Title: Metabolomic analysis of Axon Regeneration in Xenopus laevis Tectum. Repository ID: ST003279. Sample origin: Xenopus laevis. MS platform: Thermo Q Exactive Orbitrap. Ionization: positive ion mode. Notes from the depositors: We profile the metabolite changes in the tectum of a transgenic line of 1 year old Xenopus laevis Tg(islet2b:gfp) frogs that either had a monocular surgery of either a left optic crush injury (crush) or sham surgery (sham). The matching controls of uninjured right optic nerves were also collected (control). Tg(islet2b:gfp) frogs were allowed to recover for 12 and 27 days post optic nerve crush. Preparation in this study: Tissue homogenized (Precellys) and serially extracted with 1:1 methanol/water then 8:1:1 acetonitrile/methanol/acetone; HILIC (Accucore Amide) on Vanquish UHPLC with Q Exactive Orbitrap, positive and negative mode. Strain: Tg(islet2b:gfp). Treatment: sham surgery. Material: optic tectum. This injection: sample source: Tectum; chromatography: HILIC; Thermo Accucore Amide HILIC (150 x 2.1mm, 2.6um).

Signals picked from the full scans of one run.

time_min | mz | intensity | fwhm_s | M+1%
1.14 | 526.430 | 2.4e5 | 10 | 22
1.14 | 105.104 | 2.4e5 | 7 | -
1.14 | 482.404 | 2.3e5 | 6 | 25
1.14 | 473.344 | 2.3e5 | 8 | 27
1.14 | 327.072 | 2.3e5 | 6 | -
1.14 | 277.113 | 2.3e5 | 4 | 16
1.14 | 140.068 | 2.2e5 | 4 | -
1.14 | 533.344 | 2.2e5 | 4 | 22
1.14 | 219.095 | 2.2e5 | 4 | -
1.14 | 129.102 | 2.2e5 | 4 | -
1.14 | 365.156 | 2.1e5 | 4 | -
1.14 | 277.104 | 2.1e5 | 4 | -
1.14 | 314.305 | 2.1e5 | 4 | -
1.14 | 346.310 | 2.1e5 | 4 | -
1.14 | 399.307 | 2.1e5 | 4 | -
1.14 | 493.312 | 2.1e5 | 6 | 26
1.14 | 519.328 | 2.0e5 | 4 | 48
1.14 | 509.287 | 2.0e5 | 4 | 25
1.14 | 591.386 | 2.0e5 | 4 | 38
1.14 | 108.081 | 2.0e5 | 4 | -
1.14 | 146.980 | 1.9e5 | 4 | -
1.14 | 169.133 | 1.9e5 | 4 | -
1.14 | 321.130 | 1.9e5 | 4 | -
1.14 | 459.307 | 1.9e5 | 4 | 23
1.14 | 498.399 | 1.9e5 | 10 | 22
1.14 | 577.370 | 1.9e5 | 4 | -
1.14 | 489.318 | 1.9e5 | 4 | 27
1.14 | 99.092 | 1.9e5 | 6 | -
1.14 | 475.302 | 1.9e5 | 4 | -
1.14 | 438.378 | 1.9e5 | 6 | 26
1.14 | 203.175 | 1.8e5 | 4 | -
1.14 | 158.154 | 1.8e5 | 4 | -
1.14 | 445.312 | 1.8e5 | 8 | 31
1.14 | 477.343 | 1.7e5 | 4 | 29
1.14 | 468.388 | 1.7e5 | 6 | 28
1.14 | 729.417 | 1.7e5 | 4 | -
1.14 | 172.169 | 1.7e5 | 4 | -
1.14 | 371.276 | 1.7e5 | 4 | -
1.14 | 563.355 | 1.7e5 | 4 | 41
1.14 | 531.385 | 1.7e5 | 12 | -
1.14 | 270.279 | 1.7e5 | 4 | -
1.14 | 399.250 | 1.7e5 | 6 | 27
1.14 | 505.313 | 1.6e5 | 4 | -
1.14 | 635.412 | 1.6e5 | 4 | 37
1.14 | 144.138 | 1.6e5 | 4 | -
1.14 | 512.414 | 1.6e5 | 14 | 31
1.14 | 409.183 | 1.6e5 | 4 | -
1.14 | 570.456 | 1.6e5 | 15 | 28
1.14 | 186.185 | 1.6e5 | 4 | -
1.14 | 394.352 | 1.6e5 | 4 | -
1.14 | 454.373 | 1.6e5 | 6 | 20
1.14 | 114.128 | 1.6e5 | 4 | -
1.14 | 220.090 | 1.6e5 | 4 | -
1.14 | 461.286 | 1.5e5 | 4 | -
1.14 | 401.286 | 1.5e5 | 6 | -
1.14 | 621.396 | 1.5e5 | 4 | -
1.14 | 517.370 | 1.5e5 | 12 | 28
1.14 | 537.338 | 1.5e5 | 6 | 33
1.14 | 556.440 | 1.5e5 | 10 | 23
1.14 | 542.425 | 1.5e5 | 12 | 30
1.14 | 484.383 | 1.5e5 | 10 | 25
1.14 | 114.105 | 1.5e5 | 4 | -
1.14 | 549.339 | 1.4e5 | 4 | -
1.14 | 410.347 | 1.4e5 | 6 | 28
1.14 | 193.133 | 1.4e5 | 4 | -
1.14 | 429.372 | 1.4e5 | 10 | 26
1.14 | 424.362 | 1.4e5 | 4 | -
1.14 | 449.347 | 1.4e5 | 6 | -
1.14 | 431.276 | 1.3e5 | 4 | -
1.14 | 773.443 | 1.3e5 | 4 | -
1.14 | 385.292 | 1.3e5 | 4 | -
1.14 | 318.278 | 1.3e5 | 4 | -
1.14 | 453.209 | 1.3e5 | 4 | -
1.14 | 440.357 | 1.3e5 | 8 | 32
1.14 | 122.096 | 1.3e5 | 4 | -
1.14 | 226.951 | 1.3e5 | 4 | -
1.14 | 127.123 | 1.3e5 | 4 | -
1.14 | 318.291 | 1.2e5 | 4 | -
1.14 | 220.079 | 1.2e5 | 4 | -
1.14 | 449.286 | 1.2e5 | 4 | 28
1.14 | 625.390 | 1.2e5 | 6 | 37
1.14 | 607.381 | 1.2e5 | 4 | 42
1.14 | 614.482 | 1.2e5 | 10 | 34
1.14 | 200.201 | 1.2e5 | 4 | -
1.14 | 164.040 | 1.2e5 | 4 | -
1.14 | 348.325 | 1.2e5 | 4 | -
1.14 | 445.292 | 1.2e5 | 4 | -
1.14 | 156.042 | 1.2e5 | 4 | -
1.14 | 581.364 | 1.1e5 | 9 | 26
1.14 | 233.078 | 1.1e5 | 5 | -
1.14 | 214.216 | 1.1e5 | 4 | -
1.14 | 679.438 | 1.1e5 | 4 | -
1.14 | 126.128 | 1.1e5 | 6 | -
1.14 | 256.150 | 1.1e5 | 10 | -
1.14 | 380.336 | 1.1e5 | 4 | -
1.14 | 600.466 | 1.1e5 | 15 | 37
1.14 | 224.175 | 1.1e5 | 4 | -
1.14 | 251.185 | 1.1e5 | 4 | -
1.14 | 155.144 | 1.1e5 | 4 | -
1.14 | 280.299 | 1.1e5 | 4 | -
1.14 | 489.338 | 1.0e5 | 21 | 28
1.14 | 109.076 | 1.0e5 | 4 | -
1.14 | 357.260 | 1.0e5 | 4 | -
1.14 | 561.396 | 1.0e5 | 12 | 35
1.14 | 181.043 | 1.0e5 | 5 | -
1.14 | 528.409 | 9.9e4 | 16 | 20
1.14 | 665.422 | 9.9e4 | 4 | -
1.14 | 221.074 | 9.9e4 | 5 | -
1.14 | 130.159 | 9.8e4 | 4 | -
1.14 | 81.988 | 9.7e4 | 7 | -
1.14 | 376.258 | 9.7e4 | 4 | -
1.14 | 371.091 | 9.7e4 | 4 | -
1.14 | 160.133 | 9.6e4 | 4 | -
1.14 | 396.331 | 9.5e4 | 6 | -
1.14 | 366.321 | 9.4e4 | 6 | -
1.14 | 586.451 | 9.4e4 | 15 | 32
1.14 | 188.164 | 9.3e4 | 6 | -
1.14 | 158.964 | 9.3e4 | 4 | -
1.14 | 497.235 | 9.1e4 | 4 | -
1.14 | 516.294 | 9.1e4 | 6 | -
1.14 | 593.365 | 9.0e4 | 4 | -
1.14 | 242.247 | 9.0e4 | 5 | -
1.14 | 465.260 | 8.8e4 | 4 | -
1.14 | 302.284 | 8.8e4 | 4 | -
1.14 | 415.281 | 8.7e4 | 4 | -
1.14 | 228.232 | 8.6e4 | 5 | -
1.14 | 228.268 | 8.5e4 | 6 | -
1.14 | 611.354 | 8.5e4 | 5 | -
1.14 | 231.127 | 8.4e4 | 4 | -
1.14 | 331.208 | 8.4e4 | 4 | -
1.14 | 658.508 | 8.4e4 | 9 | 34
1.14 | 417.260 | 8.3e4 | 5 | -
1.14 | 174.149 | 8.3e4 | 8 | -
1.14 | 117.102 | 8.3e4 | 4 | -
1.14 | 294.279 | 8.2e4 | 6 | -
1.14 | 183.149 | 8.2e4 | 4 | -
1.14 | 572.435 | 8.1e4 | 15 | 24
1.14 | 567.328 | 8.0e4 | 7 | -
1.14 | 651.407 | 7.9e4 | 4 | -
1.14 | 254.284 | 7.8e4 | 9 | -
1.14 | 533.364 | 7.8e4 | 17 | 35
1.14 | 320.294 | 7.8e4 | 7 | -
1.14 | 669.416 | 7.7e4 | 8 | 23
1.14 | 421.232 | 7.6e4 | 6 | -
1.14 | 324.150 | 7.5e4 | 7 | -
1.14 | 310.273 | 7.4e4 | 6 | -
1.14 | 630.477 | 7.4e4 | 10 | 25
1.14 | 702.534 | 7.3e4 | 8 | 22
1.14 | 330.315 | 7.3e4 | 5 | -
1.14 | 202.180 | 7.3e4 | 4 | -
1.14 | 106.087 | 7.2e4 | 4 | -
1.23 | 123.055 | 2.8e5 | 10 | -
1.41 | 304.299 | 7.0e5 | 9 | -
1.41 | 298.310 | 6.3e5 | 9 | 20
1.41 | 261.130 | 5.9e5 | 8 | 11
1.41 | 279.092 | 5.2e5 | 5 | 17
1.41 | 97.076 | 5.1e5 | 9 | -
1.41 | 146.117 | 3.8e5 | 5 | 7
1.41 | 217.104 | 3.7e5 | 5 | 9
1.41 | 282.315 | 2.9e5 | 9 | 21
1.41 | 277.104 | 2.8e5 | 5 | 11
1.41 | 123.055 | 2.6e5 | 5 | -
1.41 | 132.102 | 2.2e5 | 8 | -
1.41 | 321.130 | 2.1e5 | 5 | -
1.41 | 100.112 | 2.0e5 | 8 | -
1.41 | 212.149 | 1.8e5 | 5 | -
1.41 | 87.100 | 1.7e5 | 8 | -
1.41 | 180.059 | 1.7e5 | 5 | -
1.41 | 326.377 | 1.7e5 | 9 | 23
1.41 | 81.045 | 1.4e5 | 5 | -
1.41 | 85.076 | 1.4e5 | 5 | -
1.41 | 296.294 | 1.3e5 | 9 | -
1.41 | 123.079 | 1.1e5 | 9 | -
1.41 | 233.078 | 1.1e5 | 5 | -
1.41 | 116.107 | 9.8e4 | 5 | -
1.41 | 195.122 | 9.3e4 | 5 | -
1.41 | 90.977 | 8.5e4 | 4 | -
1.41 | 132.003 | 8.3e4 | 9 | -
1.49 | 300.325 | 3.2e5 | 9 | -
1.49 | 298.346 | 1.9e5 | 9 | -
1.49 | 95.061 | 1.8e5 | 4 | -
1.49 | 365.156 | 1.7e5 | 9 | -
1.49 | 305.302 | 1.6e5 | 9 | -
1.49 | 409.182 | 1.4e5 | 8 | -
1.49 | 348.325 | 1.4e5 | 8 | -
1.49 | 121.016 | 1.4e5 | 5 | -
1.49 | 553.312 | 1.3e5 | 4 | 26
1.49 | 75.100 | 1.3e5 | 4 | -
1.49 | 597.338 | 1.3e5 | 4 | 37
1.49 | 641.364 | 1.2e5 | 8 | 32
1.49 | 312.289 | 1.1e5 | 9 | -
1.49 | 87.092 | 1.1e5 | 4 | -
1.49 | 81.988 | 1.0e5 | 8 | -
1.49 | 685.391 | 1.0e5 | 4 | 36
1.49 | 312.361 | 9.8e4 | 9 | -
1.49 | 104.109 | 8.7e4 | 12 | -
1.49 | 257.302 | 8.4e4 | 9 | -
1.49 | 354.408 | 8.2e4 | 4 | 24
1.62 | 102.091 | 5.9e5 | 6 | -
1.63 | 132.102 | 7.6e5 | 4 | -
1.63 | 344.227 | 7.1e5 | 7 | 13
1.63 | 133.076 | 7.0e5 | 4 | 9
1.63 | 168.113 | 6.7e5 | 4 | -
1.63 | 263.088 | 6.5e5 | 4 | 20
1.63 | 95.061 | 6.4e5 | 4 | -
1.63 | 273.166 | 6.3e5 | 4 | 13
1.63 | 277.104 | 6.2e5 | 4 | 11
1.63 | 346.309 | 6.1e5 | 4 | 25
1.63 | 432.279 | 6.0e5 | 19 | -
1.63 | 321.130 | 5.7e5 | 4 | 12
1.63 | 144.982 | 5.2e5 | 4 | -
1.63 | 365.156 | 5.2e5 | 4 | 14
1.63 | 198.097 | 4.5e5 | 4 | 2
1.63 | 296.294 | 4.3e5 | 4 | 12
1.63 | 286.310 | 4.2e5 | 4 | 15
1.63 | 409.182 | 4.2e5 | 4 | 23
1.63 | 349.182 | 4.1e5 | 4 | 15
1.63 | 141.102 | 4.0e5 | 4 | -
1.63 | 87.092 | 4.0e5 | 4 | -
1.63 | 298.346 | 3.8e5 | 4 | 23
1.63 | 100.112 | 3.8e5 | 4 | -
1.63 | 453.208 | 3.8e5 | 4 | 23
1.63 | 118.086 | 3.8e5 | 4 | -
1.63 | 228.268 | 3.6e5 | 4 | 18
1.63 | 393.285 | 3.6e5 | 4 | 24
1.63 | 368.424 | 3.6e5 | 4 | 30
1.63 | 324.150 | 3.5e5 | 4 | 19
1.63 | 326.377 | 3.5e5 | 4 | 20
1.63 | 597.338 | 3.4e5 | 4 | 33
1.63 | 553.312 | 3.3e5 | 4 | 32
1.63 | 393.208 | 3.2e5 | 4 | 16
1.63 | 312.289 | 3.1e5 | 4 | 23
1.63 | 118.123 | 3.0e5 | 4 | -
1.63 | 641.364 | 2.9e5 | 4 | 47
1.63 | 212.149 | 2.9e5 | 4 | -
1.63 | 182.128 | 2.8e5 | 4 | -
1.63 | 348.325 | 2.8e5 | 4 | 23
1.63 | 85.076 | 2.8e5 | 4 | -
1.63 | 421.316 | 2.8e5 | 4 | 25
1.63 | 277.113 | 2.8e5 | 4 | 23
1.63 | 121.016 | 2.7e5 | 5 | -
1.63 | 288.289 | 2.7e5 | 4 | 29
1.63 | 312.362 | 2.7e5 | 4 | 19
1.63 | 116.107 | 2.6e5 | 4 | -
1.63 | 146.980 | 2.6e5 | 4 | -
1.63 | 233.078 | 2.6e5 | 4 | -
1.63 | 102.128 | 2.6e5 | 4 | -
1.63 | 180.059 | 2.5e5 | 4 | -
1.63 | 340.393 | 2.5e5 | 4 | -
1.63 | 685.391 | 2.5e5 | 4 | 24
1.63 | 81.045 | 2.4e5 | 4 | -
1.63 | 437.234 | 2.3e5 | 4 | 19
1.63 | 497.234 | 2.3e5 | 4 | -
1.63 | 158.154 | 2.2e5 | 4 | -
1.63 | 239.148 | 2.2e5 | 4 | -
1.63 | 330.199 | 2.2e5 | 4 | 17
1.63 | 123.079 | 2.0e5 | 4 | -
1.63 | 270.315 | 1.9e5 | 4 | 25
1.63 | 314.304 | 1.9e5 | 4 | -
1.63 | 414.214 | 1.9e5 | 4 | -
1.63 | 318.291 | 1.9e5 | 4 | -
1.63 | 103.095 | 1.9e5 | 4 | -
1.63 | 509.286 | 1.9e5 | 4 | 24
1.63 | 313.198 | 1.9e5 | 4 | -
1.63 | 169.133 | 1.8e5 | 4 | -
1.63 | 318.278 | 1.8e5 | 4 | -
1.63 | 129.102 | 1.8e5 | 4 | -
1.63 | 195.122 | 1.8e5 | 4 | -
1.63 | 729.417 | 1.8e5 | 4 | -
1.63 | 374.341 | 1.7e5 | 4 | 32
1.63 | 374.261 | 1.7e5 | 4 | 19
1.63 | 398.240 | 1.7e5 | 5 | -
1.63 | 193.133 | 1.7e5 | 4 | -
1.63 | 270.278 | 1.7e5 | 4 | -
1.63 | 493.312 | 1.7e5 | 4 | 27
1.63 | 537.338 | 1.7e5 | 4 | 27
1.63 | 440.409 | 1.6e5 | 4 | 29
1.63 | 328.232 | 1.6e5 | 4 | -
1.63 | 526.430 | 1.6e5 | 4 | 23
1.63 | 371.091 | 1.6e5 | 4 | 33
1.63 | 81.988 | 1.6e5 | 5 | -
1.63 | 331.208 | 1.6e5 | 4 | -
1.63 | 172.169 | 1.5e5 | 4 | -
1.63 | 230.247 | 1.5e5 | 4 | -
1.63 | 127.123 | 1.5e5 | 4 | -
1.63 | 144.138 | 1.4e5 | 4 | -
1.63 | 449.347 | 1.4e5 | 4 | -
1.63 | 280.299 | 1.4e5 | 4 | -
1.63 | 203.175 | 1.4e5 | 4 | -
1.63 | 186.185 | 1.3e5 | 4 | -
1.63 | 114.128 | 1.3e5 | 4 | -
1.63 | 434.311 | 1.3e5 | 4 | -
1.63 | 479.358 | 1.3e5 | 4 | -
1.63 | 224.175 | 1.3e5 | 5 | -
1.63 | 460.268 | 1.3e5 | 4 | -
1.63 | 362.247 | 1.3e5 | 4 | -
1.63 | 156.042 | 1.3e5 | 4 | -
1.63 | 200.200 | 1.3e5 | 5 | -
1.63 | 330.315 | 1.3e5 | 5 | -
1.63 | 354.408 | 1.2e5 | 4 | -
1.63 | 119.118 | 1.2e5 | 5 | -
1.63 | 503.333 | 1.2e5 | 5 | 32
1.63 | 173.107 | 1.2e5 | 5 | -
1.63 | 468.388 | 1.2e5 | 4 | -
1.63 | 215.125 | 1.1e5 | 4 | -
1.63 | 482.404 | 1.1e5 | 4 | 37
1.63 | 388.393 | 1.1e5 | 4 | -
1.63 | 160.133 | 1.1e5 | 5 | -
1.63 | 340.320 | 1.1e5 | 5 | -
1.63 | 342.101 | 1.1e5 | 4 | -
1.63 | 547.359 | 1.0e5 | 5 | -
1.63 | 226.951 | 1.0e5 | 4 | -
1.63 | 368.351 | 1.0e5 | 4 | -
1.63 | 449.286 | 1.0e5 | 4 | -
1.63 | 342.336 | 1.0e5 | 4 | -
1.63 | 773.443 | 1.0e5 | 4 | -
1.63 | 94.065 | 1.0e5 | 5 | -
1.63 | 251.185 | 1.0e5 | 4 | -
1.63 | 577.370 | 1.0e5 | 5 | -
1.63 | 302.283 | 1.0e5 | 4 | -
1.63 | 155.144 | 9.8e4 | 5 | -
1.63 | 443.333 | 9.7e4 | 4 | -
1.63 | 314.341 | 9.7e4 | 4 | -
1.63 | 272.294 | 9.6e4 | 5 | -
1.63 | 114.104 | 9.5e4 | 4 | -
1.63 | 316.320 | 9.4e4 | 4 | -
1.63 | 453.166 | 9.4e4 | 5 | -
1.63 | 268.211 | 9.3e4 | 4 | -
1.63 | 465.260 | 9.3e4 | 5 | -
1.63 | 255.156 | 9.3e4 | 4 | -
1.63 | 119.085 | 9.2e4 | 4 | -
1.63 | 416.227 | 9.2e4 | 5 | -
1.63 | 108.081 | 9.0e4 | 5 | -
1.63 | 242.284 | 9.0e4 | 4 | -
1.63 | 330.226 | 8.9e4 | 6 | -
1.63 | 376.356 | 8.8e4 | 5 | -
1.63 | 126.128 | 8.8e4 | 4 | -
1.63 | 320.294 | 8.8e4 | 4 | -
1.63 | 487.359 | 8.8e4 | 5 | -
1.63 | 101.108 | 8.8e4 | 4 | -
1.63 | 200.237 | 8.8e4 | 4 | -
1.63 | 399.307 | 8.7e4 | 5 | -
1.63 | 122.096 | 8.6e4 | 4 | -
1.63 | 328.320 | 8.6e4 | 5 | -
1.63 | 564.395 | 8.6e4 | 5 | -
1.63 | 310.273 | 8.5e4 | 5 | -
1.63 | 169.170 | 8.5e4 | 5 | -
1.63 | 220.090 | 8.5e4 | 5 | -
1.63 | 440.357 | 8.5e4 | 4 | -
1.63 | 424.362 | 8.4e4 | 4 | -
1.63 | 438.378 | 8.1e4 | 5 | -
1.63 | 484.383 | 8.1e4 | 4 | -
1.63 | 254.284 | 8.0e4 | 5 | -
1.63 | 174.149 | 8.0e4 | 5 | -
1.63 | 462.241 | 8.0e4 | 5 | -
1.63 | 242.247 | 7.9e4 | 5 | -
1.63 | 591.385 | 7.9e4 | 5 | -
1.63 | 140.068 | 7.9e4 | 4 | -
1.63 | 372.258 | 7.9e4 | 4 | -
1.63 | 495.089 | 7.8e4 | 4 | -
1.63 | 289.140 | 7.7e4 | 5 | -
1.63 | 394.352 | 7.7e4 | 4 | -
1.63 | 489.317 | 7.6e4 | 5 | -
1.63 | 196.144 | 7.5e4 | 5 | -
1.63 | 410.346 | 7.5e4 | 4 | -
1.63 | 454.372 | 7.3e4 | 5 | -
1.63 | 475.302 | 7.3e4 | 7 | -
1.63 | 533.344 | 7.2e4 | 5 | -
1.63 | 176.139 | 7.2e4 | 4 | -
1.63 | 414.336 | 7.2e4 | 5 | -
1.72 | 132.102 | 5.7e5 | 4 | -
1.72 | 141.102 | 2.9e5 | 7 | -
1.72 | 277.104 | 2.8e5 | 7 | -
1.72 | 100.112 | 2.5e5 | 7 | -
1.72 | 116.107 | 1.8e5 | 6 | -
1.72 | 119.118 | 1.1e5 | 6 | -
1.72 | 283.318 | 1.1e5 | 7 | -
1.72 | 203.175 | 7.9e4 | 7 | -
1.72 | 144.138 | 7.6e4 | 7 | -
1.76 | 509.286 | 9.5e4 | 7 | -
1.76 | 186.185 | 7.2e4 | 7 | -
1.77 | 282.315 | 6.6e5 | 7 | -
1.77 | 300.325 | 6.3e5 | 7 | 17
1.77 | 95.061 | 3.9e5 | 4 | -
1.77 | 321.130 | 3.1e5 | 7 | -
1.77 | 87.092 | 3.0e5 | 4 | -
1.77 | 296.294 | 2.9e5 | 4 | -
1.77 | 365.156 | 2.7e5 | 7 | 18
1.77 | 121.016 | 2.7e5 | 4 | -
1.77 | 453.208 | 2.2e5 | 7 | -
1.77 | 87.100 | 2.2e5 | 7 | -
1.77 | 597.338 | 2.2e5 | 6 | 47
1.77 | 641.364 | 2.0e5 | 7 | -
1.77 | 553.312 | 2.0e5 | 6 | -
1.77 | 81.045 | 2.0e5 | 6 | -
1.77 | 85.076 | 2.0e5 | 7 | -
1.77 | 497.234 | 1.8e5 | 7 | -
1.77 | 312.289 | 1.7e5 | 7 | -
1.77 | 103.095 | 1.6e5 | 6 | -
1.77 | 123.079 | 1.5e5 | 6 | -
